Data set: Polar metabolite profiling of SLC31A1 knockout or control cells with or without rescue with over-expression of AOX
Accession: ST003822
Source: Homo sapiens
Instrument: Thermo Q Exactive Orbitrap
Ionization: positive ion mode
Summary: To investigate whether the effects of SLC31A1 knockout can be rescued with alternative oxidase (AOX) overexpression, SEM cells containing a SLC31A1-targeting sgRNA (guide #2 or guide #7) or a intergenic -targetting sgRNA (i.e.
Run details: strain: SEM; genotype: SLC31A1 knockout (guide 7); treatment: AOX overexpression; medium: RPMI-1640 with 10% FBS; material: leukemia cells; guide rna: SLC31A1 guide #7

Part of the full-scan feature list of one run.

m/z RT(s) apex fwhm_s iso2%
390.800 1110 1.2e5 17 -
534.786 1110 1.1e5 18 -
430.792 1110 1.1e5 23 -
406.774 1110 7.6e4 11 -
550.761 1110 6.8e4 15 -
678.699 1110 6.6e4 17 -
656.721 1110 6.2e4 21 -
129.102 1110 5.4e4 46 -
632.676 1110 5.3e4 12 -
572.740 1110 4.8e4 17 -
712.710 1110 4.1e4 8 -
346.837 1110 3.7e4 9 -
360.813 1110 3.5e4 9 -
153.091 1110 3.0e4 11 -
338.804 1111 2.4e5 17 -
96.928 1111 2.1e5 23 -
123.055 1111 2.0e5 92 -
144.923 1111 2.0e5 9 -
488.759 1111 7.9e4 18 -
640.720 1111 7.2e4 21 -
452.321 1111 4.4e4 104 -
446.767 1111 4.3e4 17 -
420.750 1111 4.2e4 9 -
734.693 1111 3.9e4 17 -
598.784 1111 3.8e4 15 -
354.779 1111 3.8e4 12 -
286.835 1111 3.5e4 11 -
144.066 1111 3.2e4 101 -
650.712 1111 3.0e4 12 -
616.701 1113 1.1e5 21 -
196.938 1113 9.0e4 32 -
718.720 1113 9.0e4 17 -
300.811 1113 8.0e4 17 -
88.112 1113 7.6e4 110 -
550.735 1113 7.5e4 20 -
802.701 1113 5.9e4 23 -
160.911 1113 4.5e4 8 -
864.696 1113 3.6e4 26 -
160.955 1113 3.5e4 20 -
452.801 1113 3.5e4 17 -
262.855 1113 3.4e4 14 -
153.066 1113 3.2e4 92 -
167.107 1113 3.1e4 87 -
152.047 1114 1.6e5 120 -
756.671 1114 4.6e4 11 -
460.743 1114 4.4e4 12 -
193.143 1114 3.3e4 99 -
315.174 1114 3.1e4 62 -
90.055 1114 3.1e4 102 -
120.066 1116 4.9e4 98 -
159.186 1116 4.1e4 17 -
248.197 1116 3.6e4 14 -
96.044 1116 3.6e4 102 -
144.881 1117 6.3e4 9 -
144.923 1119 1.1e5 11 -
250.988 1120 3.2e4 76 -
916.738 1125 4.5e4 35 -
792.734 1125 3.4e4 23 -
960.698 1127 3.0e4 22 -
397.850 1128 3.1e4 25 -
185.092 1130 6.9e4 104 -
341.884 1130 3.3e4 36 -
754.777 1133 6.0e4 29 -
838.758 1133 4.6e4 25 -
782.771 1133 3.2e4 23 -
570.845 1134 8.0e4 31 -
526.883 1134 7.1e4 36 -
654.826 1134 6.8e4 33 -
636.790 1134 5.2e4 26 -
234.077 1134 3.5e4 63 -
900.763 1134 3.5e4 28 -
776.760 1134 3.3e4 26 -
692.779 1136 8.8e4 34 -
630.780 1136 8.0e4 36 -
592.827 1136 6.2e4 31 -
676.804 1136 5.9e4 25 -
614.806 1136 5.2e4 23 -
592.801 1136 4.7e4 25 -
446.845 1137 3.0e5 33 -
486.838 1137 1.6e5 31 -
716.825 1137 5.0e4 26 -
922.746 1137 4.4e4 25 -
420.866 1137 3.6e4 31 -
804.756 1137 3.3e4 22 -
906.770 1137 3.1e4 22 -
424.863 1139 1.5e5 34 -
698.787 1139 5.1e4 25 -
206.943 1139 3.3e4 54 -
552.811 1140 1.4e5 30 -
486.864 1140 9.5e4 33 -
608.776 1140 7.2e4 37 -
632.843 1142 5.7e4 33 -
820.729 1142 3.7e4 36 -
984.745 1142 3.5e4 31 -
720.772 1142 3.4e4 29 -
738.807 1142 3.1e4 25 -
530.829 1144 6.3e4 30 -
378.878 1144 3.1e4 33 -
213.160 1145 5.9e4 104 -
172.133 1147 8.0e4 110 -
195.123 1151 8.6e4 114 -
160.181 1153 7.6e4 110 -
143.082 1156 3.4e4 93 -
163.133 1158 8.8e4 115 -
371.314 1159 3.5e4 95 -
208.154 1165 5.2e4 102 -
282.839 1167 7.9e4 33 -
244.191 1170 7.9e4 105 -
292.908 1172 3.4e4 75 -
226.180 1176 1.1e5 115 -
98.071 1180 2.8e5 20 -
190.107 1180 4.3e4 96 -
322.878 1181 3.6e4 42 -
154.044 1183 5.0e4 101 -
308.881 1183 3.8e4 52 -
202.918 1187 4.8e4 44 -
242.910 1187 3.8e4 42 -
139.018 1189 4.5e4 72 -
300.896 1190 4.3e4 38 -
102.013 1190 3.4e4 58 -
164.067 1192 2.6e5 72 -
144.982 1192 1.0e5 111 -
137.050 1192 7.6e4 58 -
119.040 1192 7.4e4 59 -
390.876 1192 7.0e4 22 -
312.900 1192 6.4e4 30 -
164.930 1192 4.0e4 42 -
120.024 1192 3.1e4 45 -
360.864 1192 3.1e4 22 -
218.949 1194 9.5e4 42 -
362.897 1194 6.5e4 34 -
155.045 1194 4.2e4 101 -
460.821 1194 3.8e4 22 -
257.038 1194 3.3e4 27 -
394.846 1194 3.2e4 23 -
215.028 1194 3.1e4 30 -
194.085 1194 3.0e4 80 -
237.993 1195 5.9e4 27 -
280.983 1195 3.3e4 14 -
74.096 1197 3.2e5 8 -
226.937 1197 5.4e4 49 -
213.099 1197 4.1e4 90 -
146.980 1197 3.2e4 99 -
123.040 1198 1.3e5 90 -
104.071 1198 7.9e4 113 -
239.027 1198 7.0e4 30 -
293.005 1198 4.7e4 13 -
422.864 1198 4.6e4 19 -
378.899 1198 3.3e4 11 -
